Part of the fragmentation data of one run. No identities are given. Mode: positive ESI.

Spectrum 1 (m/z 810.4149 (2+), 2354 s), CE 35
#1 (308.1720 4)
#2 (439.2116 3)
#3 (456.2393 4)
#4 (538.2808 3)
#5 (665.8422 22)
#6 (666.3431 17)
#7 (666.8450 6)
#8 (679.8397 73)
#9 (680.3413 52)
#10 (680.8416 19)
#11 (722.3842 18)
#12 (722.8861 14)
#13 (723.3867 5)
#14 (727.3760 4)
#15 (727.8734 5)
#16 (728.3730 3)
#17 (736.3819 100)
#18 (736.8823 72)
#19 (737.3845 26)
#20 (787.9045 16)
#21 (788.4060 11)
#22 (788.9062 5)
#23 (792.8973 4)
#24 (793.3933 7)
#25 (793.8929 5)
#26 (994.4868 7)
#27 (995.4853 4)
#28 (1065.5226 14)
#29 (1066.5256 7)
#30 (1164.5908 33)
#31 (1165.5958 22)
#32 (1166.5978 6)
#33 (1221.6119 15)
#34 (1222.6180 11)
#35 (1223.6143 4)
#36 (1358.6725 3)

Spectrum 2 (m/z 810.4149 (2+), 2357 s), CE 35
#1 (308.1721 5)
#2 (456.2390 5)
#3 (665.8421 37)
#4 (666.3434 27)
#5 (666.8453 11)
#6 (679.8397 94)
#7 (680.3415 72)
#8 (680.8419 27)
#9 (681.3446 8)
#10 (722.3842 23)
#11 (722.8860 21)
#12 (723.3876 8)
#13 (727.3767 6)
#14 (727.8740 7)
#15 (728.3732 4)
#16 (736.3820 100)
#17 (736.8824 84)
#18 (737.3842 37)
#19 (737.8860 10)
#20 (787.9046 13)
#21 (788.4059 11)
#22 (788.9072 6)
#23 (792.8958 5)
#24 (793.3940 7)
#25 (994.4861 10)
#26 (995.4888 6)
#27 (1065.5228 22)
#28 (1066.5255 12)
#29 (1067.5303 4)
#30 (1136.5990 4)
#31 (1164.5909 50)
#32 (1165.5953 33)
#33 (1166.5986 11)
#34 (1221.6127 30)
#35 (1222.6172 20)
#36 (1223.6188 7)

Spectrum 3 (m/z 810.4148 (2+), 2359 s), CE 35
#1 (308.1723 5)
#2 (456.2401 4)
#3 (665.8434 38)
#4 (666.3448 29)
#5 (666.8467 10)
#6 (679.8411 93)
#7 (680.3428 73)
#8 (680.8431 28)
#9 (681.3459 8)
#10 (722.3859 23)
#11 (722.8878 19)
#12 (723.3892 8)
#13 (727.3777 5)
#14 (727.8755 7)
#15 (728.3760 4)
#16 (736.3834 100)
#17 (736.8839 80)
#18 (737.3857 36)
#19 (737.8876 11)
#20 (787.9064 13)
#21 (788.4080 10)
#22 (788.9078 6)
#23 (792.8979 4)
#24 (793.3953 6)
#25 (994.4882 11)
#26 (995.4904 6)
#27 (1065.5247 22)
#28 (1066.5278 12)
#29 (1067.5308 4)
#30 (1136.5991 4)
#31 (1164.5931 52)
#32 (1165.5978 33)
#33 (1166.6012 12)
#34 (1221.6154 30)
#35 (1222.6196 19)
#36 (1223.6205 8)

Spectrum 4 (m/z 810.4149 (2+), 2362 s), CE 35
#1 (308.1721 5)
#2 (456.2395 5)
#3 (665.8430 46)
#4 (666.3444 35)
#5 (666.8462 14)
#6 (671.3296 4)
#7 (679.8405 100)
#8 (680.3422 82)
#9 (680.8425 33)
#10 (681.3450 11)
#11 (722.3853 26)
#12 (722.8870 21)
#13 (723.3885 10)
#14 (727.3774 6)
#15 (727.8750 7)
#16 (728.3745 5)
#17 (736.3828 80)
#18 (736.8834 65)
#19 (737.3848 30)
#20 (737.8868 10)
#21 (780.4122 4)
#22 (787.9061 6)
#23 (788.4073 5)
#24 (994.4877 13)
#25 (995.4897 8)
#26 (1065.5240 28)
#27 (1066.5270 16)
#28 (1067.5304 5)
#29 (1136.5996 5)
#30 (1164.5920 65)
#31 (1165.5964 42)
#32 (1166.6003 15)
#33 (1221.6141 43)
#34 (1222.6187 28)
#35 (1223.6198 10)
#36 (1358.6738 5)

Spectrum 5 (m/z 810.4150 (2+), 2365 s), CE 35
#1 (308.1718 4)
#2 (456.2387 3)
#3 (538.2794 3)
#4 (555.3064 2)
#5 (665.8420 22)
#6 (666.3432 17)
#7 (666.8447 7)
#8 (679.8396 71)
#9 (680.3412 50)
#10 (680.8419 18)
#11 (722.3842 16)
#12 (722.8853 13)
#13 (723.3869 5)
#14 (727.3768 4)
#15 (727.8737 5)
#16 (728.3730 3)
#17 (736.3818 100)
#18 (736.8824 70)
#19 (737.3847 25)
#20 (787.9045 16)
#21 (788.4056 11)
#22 (788.9067 5)
#23 (792.8965 5)
#24 (793.3925 7)
#25 (793.8915 3)
#26 (994.4858 7)
#27 (995.4882 3)
#28 (1065.5217 13)
#29 (1066.5261 8)
#30 (1164.5907 33)
#31 (1165.5952 20)
#32 (1166.5986 6)
#33 (1221.6119 14)
#34 (1222.6158 11)
#35 (1223.6184 3)
#36 (1358.6727 3)

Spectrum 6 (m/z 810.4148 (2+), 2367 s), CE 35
#1 (308.1717 4)
#2 (439.2118 3)
#3 (456.2390 4)
#4 (538.2800 3)
#5 (665.8420 21)
#6 (666.3433 18)
#7 (666.8458 8)
#8 (679.8397 71)
#9 (680.3414 54)
#10 (680.8419 20)
#11 (681.3423 4)
#12 (722.3845 18)
#13 (722.8863 13)
#14 (723.3868 5)
#15 (727.3773 4)
#16 (727.8730 5)
#17 (736.3819 100)
#18 (736.8826 69)
#19 (737.3846 25)
#20 (737.8878 4)
#21 (787.9050 15)
#22 (788.4057 10)
#23 (788.9084 4)
#24 (792.8968 5)
#25 (793.3934 7)
#26 (793.8929 4)
#27 (994.4873 7)
#28 (995.4894 3)
#29 (1065.5226 14)
#30 (1066.5248 7)
#31 (1164.5908 34)
#32 (1165.5955 21)
#33 (1166.5979 7)
#34 (1221.6124 16)
#35 (1222.6160 11)
#36 (1223.6171 3)

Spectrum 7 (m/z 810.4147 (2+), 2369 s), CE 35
#1 (308.1715 4)
#2 (456.2390 3)
#3 (665.8420 26)
#4 (666.3430 20)
#5 (666.8455 8)
#6 (679.8397 75)
#7 (680.3414 59)
#8 (680.8419 21)
#9 (681.3443 5)
#10 (722.3843 19)
#11 (722.8860 15)
#12 (723.3873 6)
#13 (727.3755 4)
#14 (727.8738 5)
#15 (728.3734 3)
#16 (736.3819 100)
#17 (736.8823 69)
#18 (737.3842 28)
#19 (737.8864 6)
#20 (787.9048 15)
#21 (788.4057 11)
#22 (788.9076 5)
#23 (792.8975 4)
#24 (793.3929 7)
#25 (793.8921 4)
#26 (994.4869 8)
#27 (995.4885 4)
#28 (1065.5222 15)
#29 (1066.5247 10)
#30 (1067.5269 3)
#31 (1164.5907 38)
#32 (1165.5955 24)
#33 (1166.5985 8)
#34 (1221.6125 19)
#35 (1222.6168 14)
#36 (1223.6177 5)

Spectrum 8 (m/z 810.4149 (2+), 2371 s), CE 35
#1 (308.1719 4)
#2 (456.2388 4)
#3 (538.2803 3)
#4 (665.8420 26)
#5 (666.3431 21)
#6 (666.8451 9)
#7 (679.8397 77)
#8 (680.3413 59)
#9 (680.8420 22)
#10 (681.3442 6)
#11 (722.3843 19)
#12 (722.8856 16)
#13 (723.3865 5)
#14 (727.3770 4)
#15 (727.8745 6)
#16 (728.3726 3)
#17 (736.3818 100)
#18 (736.8823 71)
#19 (737.3841 28)
#20 (737.8857 6)
#21 (787.9047 15)
#22 (788.4061 12)
#23 (788.9069 5)
#24 (792.8968 4)
#25 (793.3926 8)
#26 (793.8942 5)
#27 (994.4851 8)
#28 (995.4865 5)
#29 (1065.5226 16)
#30 (1066.5251 9)
#31 (1164.5908 39)
#32 (1165.5950 24)
#33 (1166.5990 8)
#34 (1221.6129 19)
#35 (1222.6173 15)
#36 (1223.6190 5)

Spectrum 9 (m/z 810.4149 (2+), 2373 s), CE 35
#1 (308.1718 3)
#2 (421.2024 3)
#3 (439.2122 3)
#4 (456.2391 4)
#5 (538.2805 3)
#6 (665.8417 20)
#7 (666.3432 17)
#8 (666.8467 5)
#9 (679.8396 67)
#10 (680.3414 50)
#11 (680.8419 17)
#12 (722.3835 16)
#13 (722.8850 13)
#14 (723.3883 4)
#15 (727.3777 4)
#16 (727.8731 5)
#17 (728.3715 3)
#18 (736.3818 100)
#19 (736.8824 74)
#20 (737.3843 25)
#21 (787.9046 16)
#22 (788.4055 12)
#23 (788.9067 5)
#24 (792.8990 4)
#25 (793.3937 6)
#26 (793.8927 3)
#27 (994.4856 6)
#28 (995.4921 3)
#29 (1065.5227 13)
#30 (1066.5248 7)
#31 (1164.5909 31)
#32 (1165.5950 18)
#33 (1166.5974 5)
#34 (1221.6125 13)
#35 (1222.6146 9)
#36 (1223.6179 3)

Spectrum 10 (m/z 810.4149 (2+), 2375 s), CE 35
#1 (308.1717 5)
#2 (456.2389 5)
#3 (665.8421 44)
#4 (666.3434 32)
#5 (666.8456 12)
#6 (679.8397 99)
#7 (680.3413 79)
#8 (680.8417 32)
#9 (681.3445 10)
#10 (722.3844 25)
#11 (722.8859 21)
#12 (723.3873 9)
#13 (727.3765 5)
#14 (727.8737 8)
#15 (728.3741 5)
#16 (736.3819 100)
#17 (736.8823 85)
#18 (737.3841 39)
#19 (737.8859 12)
#20 (787.9047 12)
#21 (788.4068 10)
#22 (788.9074 5)
#23 (793.3938 5)
#24 (994.4866 13)
#25 (995.4896 7)
#26 (1065.5227 24)
#27 (1066.5255 13)
#28 (1067.5288 4)
#29 (1136.5969 5)
#30 (1164.5908 57)
#31 (1165.5955 36)
#32 (1166.5986 13)
#33 (1221.6127 34)
#34 (1222.6171 23)
#35 (1223.6163 8)
#36 (1358.6710 4)

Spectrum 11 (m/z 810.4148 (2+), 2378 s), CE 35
#1 (308.1717 4)
#2 (456.2390 3)
#3 (665.8421 23)
#4 (666.3432 19)
#5 (666.8458 7)
#6 (679.8396 73)
#7 (680.3412 56)
#8 (680.8420 20)
#9 (681.3450 3)
#10 (722.3843 17)
#11 (722.8855 14)
#12 (723.3880 6)
#13 (727.3758 4)
#14 (727.8735 6)
#15 (728.3733 3)
#16 (736.3818 100)
#17 (736.8823 73)
#18 (737.3844 25)
#19 (737.8885 4)
#20 (787.9050 16)
#21 (788.4060 10)
#22 (788.9083 4)
#23 (792.8965 4)
#24 (793.3928 7)
#25 (793.8934 4)
#26 (994.4861 7)
#27 (995.4895 4)
#28 (1065.5228 14)
#29 (1066.5260 9)
#30 (1164.5912 34)
#31 (1165.5955 21)
#32 (1166.5986 7)
#33 (1221.6121 15)
#34 (1222.6176 12)
#35 (1223.6179 4)
#36 (1358.6750 3)

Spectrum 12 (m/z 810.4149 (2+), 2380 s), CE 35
#1 (308.1717 5)
#2 (456.2391 4)
#3 (665.8420 35)
#4 (666.3435 27)
#5 (666.8455 10)
#6 (679.8397 92)
#7 (680.3413 72)
#8 (680.8420 27)
#9 (681.3446 8)
#10 (722.3843 21)
#11 (722.8859 18)
#12 (723.3875 8)
#13 (727.3773 5)
#14 (727.8736 7)
#15 (728.3738 4)
#16 (736.3820 100)
#17 (736.8824 81)
#18 (737.3843 36)
#19 (737.8860 9)
#20 (787.9048 13)
#21 (788.4069 12)
#22 (788.9074 5)
#23 (792.8972 5)
#24 (793.3947 7)
#25 (793.8941 4)
#26 (994.4865 10)
#27 (995.4881 6)
#28 (1065.5227 21)
#29 (1066.5255 12)
#30 (1136.5988 4)
#31 (1164.5908 50)
#32 (1165.5953 31)
#33 (1166.5986 11)
#34 (1221.6129 28)
#35 (1222.6168 19)
#36 (1223.6189 7)

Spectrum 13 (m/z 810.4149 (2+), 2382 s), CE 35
#1 (308.1718 5)
#2 (456.2392 4)
#3 (665.8421 43)
#4 (666.3434 32)
#5 (666.8453 12)
#6 (671.3284 4)
#7 (679.8397 100)
#8 (680.3414 81)
#9 (680.8417 32)
#10 (681.3441 9)
#11 (722.3843 24)
#12 (722.8861 21)
#13 (723.3877 9)
#14 (727.3764 6)
#15 (727.8740 9)
#16 (728.3731 5)
#17 (736.3819 98)
#18 (736.8824 81)
#19 (737.3840 39)
#20 (737.8862 11)
#21 (787.9048 12)
#22 (788.4062 10)
#23 (788.9074 5)
#24 (994.4865 12)
#25 (995.4882 7)
#26 (1065.5227 25)
#27 (1066.5259 14)
#28 (1067.5299 5)
#29 (1136.5996 5)
#30 (1164.5908 58)
#31 (1165.5951 38)
#32 (1166.5983 13)
#33 (1221.6125 35)
#34 (1222.6169 23)
#35 (1223.6180 9)
#36 (1358.6696 4)

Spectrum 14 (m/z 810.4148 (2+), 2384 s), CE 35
#1 (308.1716 4)
#2 (421.2015 2)
#3 (439.2132 3)
#4 (456.2385 4)
#5 (538.2793 3)
#6 (665.8419 21)
#7 (666.3431 17)
#8 (666.8453 6)
#9 (679.8396 67)
#10 (680.3411 51)
#11 (680.8420 20)
#12 (722.3837 16)
#13 (722.8853 12)
#14 (723.3880 6)
#15 (727.3751 4)
#16 (727.8751 5)
#17 (728.3763 3)
#18 (736.3818 100)
#19 (736.8823 70)
#20 (737.3842 27)
#21 (787.9042 16)
#22 (788.4065 11)
#23 (788.9061 6)
#24 (792.8970 4)
#25 (793.3934 7)
#26 (793.8919 4)
#27 (994.4868 7)
#28 (995.4894 3)
#29 (1065.5226 13)
#30 (1066.5261 8)
#31 (1164.5908 32)
#32 (1165.5945 19)
#33 (1166.6013 5)
#34 (1221.6130 14)
#35 (1222.6165 10)
#36 (1223.6196 3)

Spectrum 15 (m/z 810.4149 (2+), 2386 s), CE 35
#1 (308.1715 4)
#2 (439.2130 3)
#3 (456.2383 3)
#4 (538.2795 3)
#5 (665.8420 21)
#6 (666.3434 17)
#7 (666.8446 6)
#8 (679.8396 69)
#9 (680.3412 51)
#10 (680.8417 18)
#11 (722.3838 16)
#12 (722.8854 12)
#13 (723.3880 5)
#14 (727.3762 4)
#15 (727.8727 5)
#16 (728.3733 3)
#17 (736.3817 100)
#18 (736.8823 69)
#19 (737.3844 25)
#20 (787.9037 16)
#21 (788.4057 11)
#22 (788.9078 4)
#23 (792.8956 5)
#24 (793.3937 7)
#25 (793.8937 4)
#26 (994.4879 6)
#27 (995.4909 4)
#28 (1065.5223 13)
#29 (1066.5245 8)
#30 (1164.5909 32)
#31 (1165.5956 20)
#32 (1166.5975 5)
#33 (1221.6115 14)
#34 (1222.6168 11)
#35 (1223.6127 3)
#36 (1358.6678 2)

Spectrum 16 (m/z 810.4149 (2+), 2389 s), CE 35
#1 (308.1718 4)
#2 (456.2380 3)
#3 (538.2802 3)
#4 (665.8420 23)
#5 (666.3431 19)
#6 (666.8456 7)
#7 (679.8396 74)
#8 (680.3413 54)
#9 (680.8418 20)
#10 (681.3448 4)
#11 (722.3840 17)
#12 (722.8858 14)
#13 (723.3864 6)
#14 (727.3771 4)
#15 (727.8732 6)
#16 (728.3747 3)
#17 (736.3818 100)
#18 (736.8823 69)
#19 (737.3843 24)
#20 (737.8871 4)
#21 (787.9044 16)
#22 (788.4061 10)
#23 (788.9068 5)
#24 (792.8968 5)
#25 (793.3932 7)
#26 (793.8929 4)
#27 (994.4863 7)
#28 (995.4880 4)
#29 (1065.5223 14)
#30 (1066.5250 9)
#31 (1164.5909 33)
#32 (1165.5953 21)
#33 (1166.5977 7)
#34 (1221.6127 16)
#35 (1222.6168 13)
#36 (1223.6156 4)

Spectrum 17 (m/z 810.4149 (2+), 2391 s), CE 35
#1 (308.1717 4)
#2 (456.2392 4)
#3 (665.8420 30)
#4 (666.3431 23)
#5 (666.8453 9)
#6 (679.8397 83)
#7 (680.3413 64)
#8 (680.8418 23)
#9 (681.3450 6)
#10 (722.3840 21)
#11 (722.8860 17)
#12 (723.3870 6)
#13 (727.3762 4)
#14 (727.8732 6)
#15 (728.3734 4)
#16 (736.3819 100)
#17 (736.8822 76)
#18 (737.3843 32)
#19 (737.8867 7)
#20 (787.9044 14)
#21 (788.4064 11)
#22 (788.9067 5)
#23 (792.8974 4)
#24 (793.3939 7)
#25 (793.8939 5)
#26 (994.4866 9)
#27 (995.4877 5)
#28 (1065.5225 17)
#29 (1066.5259 10)
#30 (1067.5288 3)
#31 (1164.5911 42)
#32 (1165.5952 27)
#33 (1166.5983 10)
#34 (1221.6127 23)
#35 (1222.6172 16)
#36 (1223.6178 6)

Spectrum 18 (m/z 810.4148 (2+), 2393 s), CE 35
#1 (308.1718 4)
#2 (439.2123 3)
#3 (456.2388 3)
#4 (538.2787 3)
#5 (665.8421 20)
#6 (666.3432 16)
#7 (666.8442 6)
#8 (679.8397 69)
#9 (680.3414 51)
#10 (680.8416 19)
#11 (722.3840 16)
#12 (722.8854 14)
#13 (723.3887 5)
#14 (727.3766 4)
#15 (727.8737 5)
#16 (728.3765 3)
#17 (736.3818 100)
#18 (736.8823 71)
#19 (737.3848 24)
#20 (787.9050 15)
#21 (788.4059 13)
#22 (788.9070 5)
#23 (792.8959 5)
#24 (793.3949 7)
#25 (793.8937 5)
#26 (994.4861 7)
#27 (995.4887 3)
#28 (1065.5233 13)
#29 (1066.5254 7)
#30 (1164.5913 31)
#31 (1165.5961 19)
#32 (1166.5973 6)
#33 (1221.6127 15)
#34 (1222.6167 9)
#35 (1223.6196 3)
#36 (1358.6754 3)

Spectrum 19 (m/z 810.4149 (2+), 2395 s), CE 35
#1 (308.1714 4)
#2 (439.2123 3)
#3 (456.2387 4)
#4 (538.2797 3)
#5 (665.8420 23)
#6 (666.3434 18)
#7 (666.8453 8)
#8 (679.8396 71)
#9 (680.3413 52)
#10 (680.8417 19)
#11 (722.3839 17)
#12 (722.8857 14)
#13 (723.3871 5)
#14 (727.3770 4)
#15 (727.8731 6)
#16 (728.3737 3)
#17 (736.3818 100)
#18 (736.8824 70)
#19 (737.3842 24)
#20 (737.8865 3)
#21 (787.9049 15)
#22 (788.4058 11)
#23 (788.9069 4)
#24 (792.8954 4)
#25 (793.3939 7)
#26 (793.8925 4)
#27 (994.4871 7)
#28 (995.4886 4)
#29 (1065.5222 14)
#30 (1066.5262 8)
#31 (1164.5909 33)
#32 (1165.5952 21)
#33 (1166.5988 6)
#34 (1221.6128 15)
#35 (1222.6165 11)
#36 (1223.6154 4)

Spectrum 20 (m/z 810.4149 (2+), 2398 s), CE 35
#1 (308.1716 4)
#2 (456.2395 4)
#3 (538.2801 3)
#4 (665.8419 21)
#5 (666.3434 18)
#6 (666.8449 7)
#7 (679.8396 68)
#8 (680.3413 52)
#9 (680.8419 19)
#10 (681.3441 3)
#11 (722.3841 16)
#12 (722.8857 13)
#13 (723.3872 5)
#14 (727.3759 4)
#15 (727.8736 5)
#16 (728.3732 3)
#17 (736.3818 100)
#18 (736.8824 69)
#19 (737.3844 24)
#20 (737.8851 3)
#21 (787.9044 16)
#22 (788.4061 12)
#23 (788.9058 4)
#24 (792.8956 4)
#25 (793.3935 7)
#26 (793.8939 4)
#27 (994.4875 7)
#28 (995.4888 4)
#29 (1065.5225 14)
#30 (1066.5259 8)
#31 (1164.5906 32)
#32 (1165.5952 20)
#33 (1166.5966 6)
#34 (1221.6124 15)
#35 (1222.6172 11)
#36 (1223.6165 4)

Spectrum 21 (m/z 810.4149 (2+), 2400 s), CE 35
#1 (308.1718 4)
#2 (456.2390 4)
#3 (657.3312 4)
#4 (665.8422 50)
#5 (666.3437 38)
#6 (666.8454 15)
#7 (671.3281 4)
#8 (679.8396 100)
#9 (680.3412 80)
#10 (680.8415 33)
#11 (681.3438 10)
#12 (722.3846 24)
#13 (722.8861 21)
#14 (723.3879 9)
#15 (727.3769 5)
#16 (727.8742 7)
#17 (736.3818 74)
#18 (736.8825 59)
#19 (737.3840 26)
#20 (737.8862 8)
#21 (780.4116 4)
#22 (994.4866 15)
#23 (995.4888 8)
#24 (1065.5227 31)
#25 (1066.5258 17)
#26 (1067.5293 6)
#27 (1136.5978 7)
#28 (1137.6006 4)
#29 (1164.5905 70)
#30 (1165.5946 46)
#31 (1166.5991 16)
#32 (1221.6123 51)
#33 (1222.6168 33)
#34 (1223.6183 13)
#35 (1224.6240 4)
#36 (1358.6727 5)

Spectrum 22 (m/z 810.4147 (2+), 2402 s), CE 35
#1 (308.1718 5)
#2 (456.2389 4)
#3 (538.2807 4)
#4 (665.8420 34)
#5 (666.3432 24)
#6 (666.8453 10)
#7 (679.8397 86)
#8 (680.3412 69)
#9 (680.8418 26)
#10 (681.3440 7)
#11 (722.3842 21)
#12 (722.8861 17)
#13 (723.3883 7)
#14 (727.3765 5)
#15 (727.8746 6)
#16 (728.3739 4)
#17 (736.3818 100)
#18 (736.8823 79)
#19 (737.3841 35)
#20 (737.8865 9)
#21 (787.9050 14)
#22 (788.4060 11)
#23 (788.9065 6)
#24 (792.8958 4)
#25 (793.3938 7)
#26 (793.8936 4)
#27 (994.4866 10)
#28 (995.4894 5)
#29 (1065.5227 20)
#30 (1066.5245 11)
#31 (1164.5907 46)
#32 (1165.5948 30)
#33 (1166.5981 11)
#34 (1221.6124 26)
#35 (1222.6172 18)
#36 (1223.6163 7)

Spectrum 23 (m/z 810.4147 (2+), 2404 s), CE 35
#1 (308.1716 5)
#2 (456.2387 4)
#3 (665.8420 33)
#4 (666.3433 25)
#5 (666.8450 9)
#6 (679.8396 87)
#7 (680.3412 67)
#8 (680.8419 25)
#9 (681.3445 8)
#10 (722.3840 21)
#11 (722.8857 18)
#12 (723.3867 8)
#13 (727.3776 4)
#14 (727.8736 6)
#15 (728.3738 4)
#16 (736.3818 100)
#17 (736.8823 82)
#18 (737.3840 35)
#19 (737.8864 8)
#20 (787.9045 14)
#21 (788.4064 12)
#22 (788.9074 5)
#23 (792.8963 5)
#24 (793.3939 7)
#25 (793.8943 5)
#26 (994.4860 10)
#27 (995.4888 5)
#28 (1065.5226 20)
#29 (1066.5259 11)
#30 (1067.5287 4)
#31 (1164.5907 45)
#32 (1165.5951 30)
#33 (1166.5978 10)
#34 (1221.6125 25)
#35 (1222.6167 17)
#36 (1223.6180 6)

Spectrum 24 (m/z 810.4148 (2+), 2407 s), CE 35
#1 (308.1719 5)
#2 (456.2393 4)
#3 (665.8422 50)
#4 (666.3436 39)
#5 (666.8453 15)
#6 (667.3464 4)
#7 (679.8397 100)
#8 (680.3413 80)
#9 (680.8414 33)
#10 (681.3442 11)
#11 (722.3846 26)
#12 (722.8862 20)
#13 (723.3876 10)
#14 (727.3771 6)
#15 (727.8741 7)
#16 (728.3735 4)
#17 (736.3818 75)
#18 (736.8824 61)
#19 (737.3839 27)
#20 (737.8862 8)
#21 (780.4114 4)
#22 (994.4863 15)
#23 (995.4889 8)
#24 (1065.5226 30)
#25 (1066.5256 18)
#26 (1067.5291 6)
#27 (1136.5977 7)
#28 (1137.6008 4)
#29 (1164.5905 71)
#30 (1165.5946 46)
#31 (1166.5988 16)
#32 (1167.6008 4)
#33 (1221.6123 50)
#34 (1222.6168 34)
#35 (1223.6182 12)
#36 (1358.6714 5)

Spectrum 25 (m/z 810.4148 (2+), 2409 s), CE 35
#1 (308.1719 5)
#2 (456.2397 4)
#3 (657.3314 4)
#4 (665.8421 50)
#5 (666.3436 40)
#6 (666.8454 16)
#7 (667.3460 4)
#8 (671.3287 5)
#9 (679.8396 100)
#10 (680.3412 81)
#11 (680.8415 32)
#12 (681.3438 11)
#13 (722.3845 25)
#14 (722.8861 21)
#15 (723.3876 10)
#16 (727.3764 6)
#17 (727.8744 7)
#18 (736.3818 74)
#19 (736.8825 60)
#20 (737.3838 26)
#21 (737.8862 8)
#22 (780.4117 5)
#23 (994.4863 15)
#24 (995.4885 8)
#25 (1065.5226 32)
#26 (1066.5256 19)
#27 (1067.5292 6)
#28 (1136.5979 7)
#29 (1137.6003 4)
#30 (1164.5903 74)
#31 (1165.5947 48)
#32 (1166.5989 17)
#33 (1221.6122 54)
#34 (1222.6167 35)
#35 (1223.6180 13)
#36 (1358.6720 5)

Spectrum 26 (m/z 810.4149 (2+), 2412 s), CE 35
#1 (308.1718 5)
#2 (456.2392 5)
#3 (665.8420 51)
#4 (666.3436 37)
#5 (666.8451 15)
#6 (667.3462 4)
#7 (671.3284 4)
#8 (679.8395 100)
#9 (680.3412 80)
#10 (680.8414 32)
#11 (681.3437 10)
#12 (722.3843 25)
#13 (722.8859 21)
#14 (723.3873 9)
#15 (727.3762 5)
#16 (727.8744 7)
#17 (728.3737 5)
#18 (736.3817 77)
#19 (736.8823 61)
#20 (737.3839 28)
#21 (737.8855 9)
#22 (780.4115 4)
#23 (787.9050 5)
#24 (994.4863 15)
#25 (995.4889 8)
#26 (1065.5226 30)
#27 (1066.5256 17)
#28 (1067.5295 6)
#29 (1136.5977 6)
#30 (1164.5902 69)
#31 (1165.5945 46)
#32 (1166.5989 16)
#33 (1221.6121 49)
#34 (1222.6167 33)
#35 (1223.6182 12)
#36 (1358.6718 5)

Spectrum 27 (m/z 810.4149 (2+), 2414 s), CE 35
#1 (308.1720 4)
#2 (456.2391 4)
#3 (538.2813 3)
#4 (665.8420 23)
#5 (666.3432 18)
#6 (666.8450 7)
#7 (679.8397 74)
#8 (680.3412 55)
#9 (680.8418 20)
#10 (681.3452 4)
#11 (722.3842 18)
#12 (722.8860 14)
#13 (723.3876 5)
#14 (727.3754 4)
#15 (727.8735 5)
#16 (728.3751 3)
#17 (736.3818 100)
#18 (736.8823 71)
#19 (737.3844 26)
#20 (737.8867 4)
#21 (787.9048 15)
#22 (788.4062 11)
#23 (788.9069 4)
#24 (792.8961 4)
#25 (793.3939 7)
#26 (793.8928 4)
#27 (994.4876 7)
#28 (995.4872 4)
#29 (1065.5226 15)
#30 (1066.5238 8)
#31 (1164.5909 33)
#32 (1165.5952 22)
#33 (1166.5970 7)
#34 (1221.6128 16)
#35 (1222.6176 12)
#36 (1223.6178 4)

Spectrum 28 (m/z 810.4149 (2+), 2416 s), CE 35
#1 (308.1714 4)
#2 (421.2024 3)
#3 (439.2132 3)
#4 (456.2385 3)
#5 (538.2806 3)
#6 (665.8420 22)
#7 (666.3434 18)
#8 (666.8453 5)
#9 (679.8397 71)
#10 (680.3413 52)
#11 (680.8419 19)
#12 (722.3842 18)
#13 (722.8856 14)
#14 (723.3878 5)
#15 (727.3761 4)
#16 (727.8741 4)
#17 (728.3719 3)
#18 (736.3818 100)
#19 (736.8823 69)
#20 (737.3843 25)
#21 (787.9045 15)
#22 (788.4062 11)
#23 (788.9074 5)
#24 (792.8967 4)
#25 (793.3935 7)
#26 (793.8931 5)
#27 (994.4864 8)
#28 (995.4879 4)
#29 (1065.5222 14)
#30 (1066.5256 8)
#31 (1164.5909 32)
#32 (1165.5959 19)
#33 (1166.5978 6)
#34 (1221.6121 15)
#35 (1222.6169 11)
#36 (1223.6195 3)

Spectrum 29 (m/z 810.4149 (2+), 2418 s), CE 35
#1 (308.1718 5)
#2 (456.2392 5)
#3 (538.2803 4)
#4 (665.8421 44)
#5 (666.3436 33)
#6 (666.8455 13)
#7 (671.3288 4)
#8 (679.8397 100)
#9 (680.3413 80)
#10 (680.8417 32)
#11 (681.3444 10)
#12 (722.3844 24)
#13 (722.8863 21)
#14 (723.3876 9)
#15 (727.3772 5)
#16 (727.8736 8)
#17 (728.3727 6)
#18 (736.3819 91)
#19 (736.8823 76)
#20 (737.3840 35)
#21 (737.8860 11)
#22 (787.9049 10)
#23 (788.4066 7)
#24 (994.4866 13)
#25 (995.4885 7)
#26 (1065.5227 25)
#27 (1066.5258 15)
#28 (1067.5284 5)
#29 (1136.5979 5)
#30 (1164.5908 58)
#31 (1165.5951 38)
#32 (1166.5990 13)
#33 (1221.6127 38)
#34 (1222.6173 25)
#35 (1223.6183 9)
#36 (1358.6730 4)

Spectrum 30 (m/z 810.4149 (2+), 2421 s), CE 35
#1 (308.1718 5)
#2 (439.2119 3)
#3 (456.2384 4)
#4 (665.8421 30)
#5 (666.3434 22)
#6 (666.8452 9)
#7 (679.8398 82)
#8 (680.3413 62)
#9 (680.8416 23)
#10 (681.3442 6)
#11 (722.3840 19)
#12 (722.8859 15)
#13 (723.3879 6)
#14 (727.3754 4)
#15 (727.8734 6)
#16 (736.3820 100)
#17 (736.8823 77)
#18 (737.3843 32)
#19 (737.8867 7)
#20 (787.9045 15)
#21 (788.4064 11)
#22 (788.9057 5)
#23 (792.8965 5)
#24 (793.3943 7)
#25 (793.8936 4)
#26 (994.4871 9)
#27 (995.4868 4)
#28 (1065.5221 17)
#29 (1066.5249 10)
#30 (1164.5911 41)
#31 (1165.5952 27)
#32 (1166.5994 9)
#33 (1221.6129 22)
#34 (1222.6169 15)
#35 (1223.6174 6)
#36 (1358.6727 3)

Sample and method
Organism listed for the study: Chlamydomonas reinhardtii
Acquired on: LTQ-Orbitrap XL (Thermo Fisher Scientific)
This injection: organism: Chlamydomonas reinhardtii; strain: C-9
Data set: Chlamydomonas reinhardtii metabolite analysis
